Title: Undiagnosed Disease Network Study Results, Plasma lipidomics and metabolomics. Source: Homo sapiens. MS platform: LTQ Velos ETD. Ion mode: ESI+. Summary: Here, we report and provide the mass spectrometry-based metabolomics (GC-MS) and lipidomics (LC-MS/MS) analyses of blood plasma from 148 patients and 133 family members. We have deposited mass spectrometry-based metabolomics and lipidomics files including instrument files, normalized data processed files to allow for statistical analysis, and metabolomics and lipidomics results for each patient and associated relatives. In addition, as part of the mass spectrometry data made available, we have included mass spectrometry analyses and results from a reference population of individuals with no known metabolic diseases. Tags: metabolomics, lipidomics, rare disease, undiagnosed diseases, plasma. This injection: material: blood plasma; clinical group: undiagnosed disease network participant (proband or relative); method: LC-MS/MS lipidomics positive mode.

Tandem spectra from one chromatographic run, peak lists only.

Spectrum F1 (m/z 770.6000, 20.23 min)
(184.034 100) (185.002 21) (186.048 6) (770.609 10)

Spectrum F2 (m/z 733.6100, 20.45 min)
(184.074 100) (185.077 26) (186.078 11)

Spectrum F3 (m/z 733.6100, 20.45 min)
(184.067 100) (185.058 32) (186.062 11) (715.635 17)

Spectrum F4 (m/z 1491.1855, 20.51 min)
(731.674 48) (745.718 3) (760.657 64) (774.740 8) (943.701 100)

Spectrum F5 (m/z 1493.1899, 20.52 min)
(731.688 31) (732.736 50) (733.664 20) (746.802 3) (760.688 39) (761.703 58) (762.693 27) (774.789 4) (775.772 9) (776.853 4) (943.795 50) (944.794 100) (945.775 58)

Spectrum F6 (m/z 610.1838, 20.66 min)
(147.066 4) (149.045 15) (221.085 30) (239.095 9) (267.000 10) (281.052 18) (285.010 20) (299.062 14) (344.977 3) (355.071 100) (400.986 15) (415.038 10) (418.997 5)

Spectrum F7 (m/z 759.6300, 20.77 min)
(184.089 100) (185.116 23) (186.159 11) (741.642 17)

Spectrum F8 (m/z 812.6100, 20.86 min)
(184.098 100) (185.047 17)

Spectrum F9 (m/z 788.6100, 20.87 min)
(184.054 100) (185.045 17) (186.051 4)

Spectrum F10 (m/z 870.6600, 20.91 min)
(309.279 6) (464.406 4) (502.417 9) (504.336 3) (506.570 4) (507.585 3) (526.456 4) (586.366 7) (614.264 4) (687.613 3) (808.594 6) (809.619 3) (810.632 33) (811.656 32) (812.726 69) (821.557 3) (832.686 100) (833.670 29) (834.749 4) (840.376 5) (852.661 8) (853.726 5)

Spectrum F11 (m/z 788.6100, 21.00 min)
(184.099 100) (185.084 19) (186.080 4)

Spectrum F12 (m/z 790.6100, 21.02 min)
(125.000 4) (184.074 100) (185.077 41) (186.078 40) (187.082 8)

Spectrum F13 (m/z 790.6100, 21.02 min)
(184.107 100) (185.065 39) (186.065 38) (187.097 8)

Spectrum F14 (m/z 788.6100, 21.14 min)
(184.066 100) (185.052 19) (186.057 4)

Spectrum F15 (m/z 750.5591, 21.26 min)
(146.982 32) (164.008 3) (184.074 100) (185.077 22) (186.078 6) (603.533 4) (604.542 6) (625.510 3) (626.520 13)

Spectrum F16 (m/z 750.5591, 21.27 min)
(184.053 53) (185.128 8) (364.349 7) (387.364 4) (390.369 11) (392.263 6) (603.649 3) (604.680 4) (609.466 9) (625.683 100) (626.593 100) (651.603 5) (663.544 6) (690.101 5) (706.576 6) (707.638 7) (732.640 6)

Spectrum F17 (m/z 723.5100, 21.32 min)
(120.966 18) (125.840 5) (133.087 7) (146.982 30) (169.073 5) (184.074 57) (185.077 31) (186.078 30) (195.836 5) (254.909 5) (342.029 5) (402.204 6) (415.688 6) (577.513 7) (598.557 18) (599.495 14) (599.550 8) (603.536 72) (604.836 6) (625.517 100) (655.947 6) (658.702 6)

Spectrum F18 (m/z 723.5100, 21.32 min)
(184.082 9) (185.149 6) (186.073 6) (593.482 5) (598.600 14) (599.573 29) (603.544 10) (625.566 100) (663.498 19) (664.563 29) (665.501 4) (680.616 3) (704.773 5) (705.562 21) (706.583 14) (714.390 4)

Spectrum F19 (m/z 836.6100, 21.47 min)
(184.050 35) (652.566 11) (653.619 9) (775.715 11) (776.591 100) (777.552 84)

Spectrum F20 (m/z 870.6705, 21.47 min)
(184.216 5) (528.442 4) (810.691 3) (811.682 15) (812.635 100) (834.820 3) (870.662 18)

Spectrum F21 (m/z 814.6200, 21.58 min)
(184.044 100) (185.030 17) (186.046 3) (771.465 18)

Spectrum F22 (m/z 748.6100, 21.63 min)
(184.022 100) (185.027 23) (186.088 6)

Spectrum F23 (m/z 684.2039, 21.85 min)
(147.066 9) (149.045 29) (167.056 4) (207.033 8) (221.085 46) (223.064 7) (225.044 30) (239.096 15) (266.285 34) (267.000 9) (281.052 20) (285.010 20) (292.301 5) (299.063 13) (341.019 100) (355.071 72) (359.029 82) (400.986 16) (415.038 3) (418.996 4) (429.090 43) (475.005 7)

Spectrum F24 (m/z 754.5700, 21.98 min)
(361.271 14) (362.262 25) (363.284 15) (392.359 72) (393.326 100) (394.294 56) (735.611 9) (736.623 36)

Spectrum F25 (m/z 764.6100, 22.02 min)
(184.084 100) (185.062 21) (186.066 5)

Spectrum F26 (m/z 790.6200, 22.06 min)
(184.080 100) (185.046 16) (747.608 12)

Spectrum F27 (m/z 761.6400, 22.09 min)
(184.083 100) (185.063 25) (186.074 11) (743.766 20)

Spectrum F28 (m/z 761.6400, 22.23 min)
(184.074 100) (185.045 31) (186.038 12) (742.795 4) (743.686 18)

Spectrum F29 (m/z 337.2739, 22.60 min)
(81.094 3) (93.099 1) (107.100 1) (109.126 3) (121.115 3) (123.090 2) (133.077 2) (135.065 2) (137.119 1) (147.128 2) (149.146 3) (151.151 2) (163.165 3) (165.180 2) (175.150 3) (177.141 2) (179.218 1) (245.245 10) (263.259 13) (301.279 1) (319.383 9) (337.277 100)

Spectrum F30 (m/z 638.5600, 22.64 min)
(90.994 3) (99.044 4) (241.879 3) (283.264 100) (309.281 5) (311.295 98) (337.272 4) (338.281 7) (339.291 6) (340.297 6) (405.197 4) (459.865 4) (582.247 14) (603.528 13) (620.599 19) (621.962 5)

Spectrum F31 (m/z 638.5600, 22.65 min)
(283.245 19) (311.284 18) (337.269 8) (338.279 14) (339.367 16) (340.342 14) (341.371 8) (580.352 3) (582.270 7) (602.686 4) (603.561 86) (620.634 32) (621.582 100) (630.138 3)

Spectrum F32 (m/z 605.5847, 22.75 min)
(299.315 51) (346.361 44) (569.640 3) (570.611 58) (588.584 100)

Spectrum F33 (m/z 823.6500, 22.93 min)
(146.982 14) (184.074 37) (185.077 4) (638.585 11) (639.589 43) (640.592 100) (763.583 13) (764.585 46) (823.659 5)

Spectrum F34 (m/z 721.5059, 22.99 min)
(184.079 21) (283.244 15) (465.397 25) (475.353 10) (495.490 22) (509.574 11) (531.399 12) (533.339 16) (551.596 11) (579.447 12) (591.327 39) (597.634 33) (624.667 14) (633.476 15) (661.586 53) (663.612 26) (675.558 10) (685.717 10) (686.763 15) (694.792 15) (703.496 100) (704.589 35)

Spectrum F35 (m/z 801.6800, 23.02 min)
(184.053 100) (185.018 17) (186.060 4) (782.664 10) (783.709 13)

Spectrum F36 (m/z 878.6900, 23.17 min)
(184.020 100) (185.044 22) (186.058 7) (591.646 4) (694.642 3) (695.645 4) (819.604 5) (869.664 4)

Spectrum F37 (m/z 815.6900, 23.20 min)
(184.031 100) (185.062 27) (186.050 9) (797.749 27)

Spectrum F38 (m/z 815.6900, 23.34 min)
(184.095 100) (185.071 30) (186.080 11) (797.746 28) (806.822 5)

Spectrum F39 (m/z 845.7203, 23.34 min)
(184.065 18) (465.231 24) (529.987 18) (531.074 30) (544.010 6) (587.439 6) (607.400 47) (630.675 21) (631.764 15) (662.658 23) (683.750 20) (754.448 10) (786.620 9) (787.821 10) (807.339 8) (809.837 11) (816.067 32) (816.765 32) (825.787 12) (827.608 83) (836.448 100) (837.377 64)

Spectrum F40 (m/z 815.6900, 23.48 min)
(184.044 100) (185.074 29) (186.067 11) (797.797 28)

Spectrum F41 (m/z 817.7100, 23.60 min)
(184.121 100) (185.078 29) (186.078 9) (788.786 5) (799.797 13)

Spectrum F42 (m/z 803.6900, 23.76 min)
(184.164 100) (185.002 14) (185.990 4) (783.942 4) (784.773 19) (785.702 9)

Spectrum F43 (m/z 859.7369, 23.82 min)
(95.086 5) (99.033 4) (184.074 100) (219.920 3) (222.988 3) (248.186 4) (305.360 4) (326.824 4) (385.275 20) (386.278 18) (578.870 4) (586.917 4) (592.042 4) (619.176 3) (662.313 4) (772.123 5) (839.507 4)

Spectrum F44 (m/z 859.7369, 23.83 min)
(184.093 12) (385.364 15) (386.279 15) (474.393 97) (475.439 100) (620.711 3) (621.468 20) (676.686 9) (799.626 8) (800.697 12) (801.741 9) (823.838 8) (824.803 4) (829.850 9) (841.753 66) (842.815 5) (850.577 5)

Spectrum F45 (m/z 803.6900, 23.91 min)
(184.059 100) (185.078 20) (186.154 6) (784.846 10) (785.812 14)

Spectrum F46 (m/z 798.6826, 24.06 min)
(618.656 18) (636.594 10) (780.704 100)

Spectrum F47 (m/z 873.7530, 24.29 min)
(211.131 13) (600.494 24) (634.496 19) (635.577 94) (690.522 63) (705.671 18) (706.580 14) (722.448 14) (735.331 18) (743.557 13) (812.745 16) (814.140 20) (814.773 21) (815.683 41) (822.866 25) (830.611 18) (838.010 37) (838.804 23) (853.992 24) (854.798 19) (855.809 100) (856.700 58)

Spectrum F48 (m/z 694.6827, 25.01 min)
(309.326 20) (310.386 2) (311.335 24) (367.369 2) (385.460 2) (437.331 2) (563.407 2) (564.461 3) (607.492 2) (609.422 3) (618.661 6) (634.513 6) (635.367 3) (636.630 14) (648.601 2) (658.171 2) (658.938 2) (659.688 4) (676.700 38) (677.677 14) (685.877 3) (694.683 100)

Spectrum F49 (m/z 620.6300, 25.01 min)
(250.254 7) (251.257 7) (252.270 13) (253.273 13) (264.269 95) (265.273 100) (266.276 20) (282.280 24) (283.283 25) (284.286 5) (354.375 3) (355.377 4) (601.612 8) (602.619 5)

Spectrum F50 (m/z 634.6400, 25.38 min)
(252.269 10) (253.273 13) (254.276 4) (264.269 80) (265.272 100) (266.276 32) (282.280 20) (283.283 23) (284.286 7) (369.393 4) (616.633 6) (634.643 6)

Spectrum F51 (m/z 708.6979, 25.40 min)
(381.303 4) (393.271 3) (426.475 3) (439.126 3) (543.658 3) (561.466 5) (577.443 3) (607.308 6) (621.387 3) (623.330 5) (632.790 29) (648.700 12) (649.551 11) (650.769 100) (652.500 5) (662.664 12) (663.543 38) (672.834 6) (673.701 7) (681.717 4) (690.746 63) (691.597 26)

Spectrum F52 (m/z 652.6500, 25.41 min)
(133.086 20) (151.119 7) (171.034 6) (195.864 6) (219.109 7) (250.074 7) (283.263 16) (297.279 100) (309.279 13) (311.295 93) (322.950 8) (325.314 8) (474.090 7) (629.529 6) (634.655 30)

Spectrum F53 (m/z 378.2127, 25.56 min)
(97.061 13) (99.015 19) (101.047 15) (111.130 14) (113.069 18) (115.072 20) (123.137 14) (141.124 15) (157.163 12) (248.211 10) (304.285 7) (315.085 7) (316.298 7) (318.220 25) (319.233 17) (332.386 9) (334.306 8) (342.252 12) (343.107 10) (359.387 14) (360.251 100) (361.148 49)

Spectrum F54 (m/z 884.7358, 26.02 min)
(573.535 28) (575.532 100) (611.492 5) (849.784 8) (867.015 14) (867.812 79)

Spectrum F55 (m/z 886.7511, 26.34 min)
(95.086 6) (109.100 3) (125.001 4) (184.074 39) (239.235 4) (444.002 5) (575.504 100) (620.306 4) (655.535 4) (668.743 4) (779.570 4) (868.615 8) (869.608 6)

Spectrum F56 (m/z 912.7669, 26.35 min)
(601.521 100)

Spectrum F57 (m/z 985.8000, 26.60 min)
(677.568 5) (855.653 1) (900.843 34) (925.772 5) (927.779 3) (942.034 1) (967.989 4) (968.839 1) (985.791 100)

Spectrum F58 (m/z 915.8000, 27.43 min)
(341.099 14) (497.273 13) (509.226 13) (575.590 13) (576.605 15) (586.808 19) (599.530 29) (604.676 13) (609.278 11) (611.536 35) (633.235 35) (646.646 12) (659.621 22) (727.528 12) (855.837 100) (856.983 13) (857.878 14) (869.929 13) (896.995 38) (897.898 68) (898.707 25) (907.631 11)

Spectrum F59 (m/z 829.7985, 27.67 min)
(95.085 7) (123.117 3) (225.222 13) (272.297 6) (523.473 41) (570.548 100)

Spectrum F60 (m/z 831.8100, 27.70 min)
(523.530 12) (524.557 35) (525.542 34) (570.698 28) (571.664 87) (572.620 100) (814.896 12)
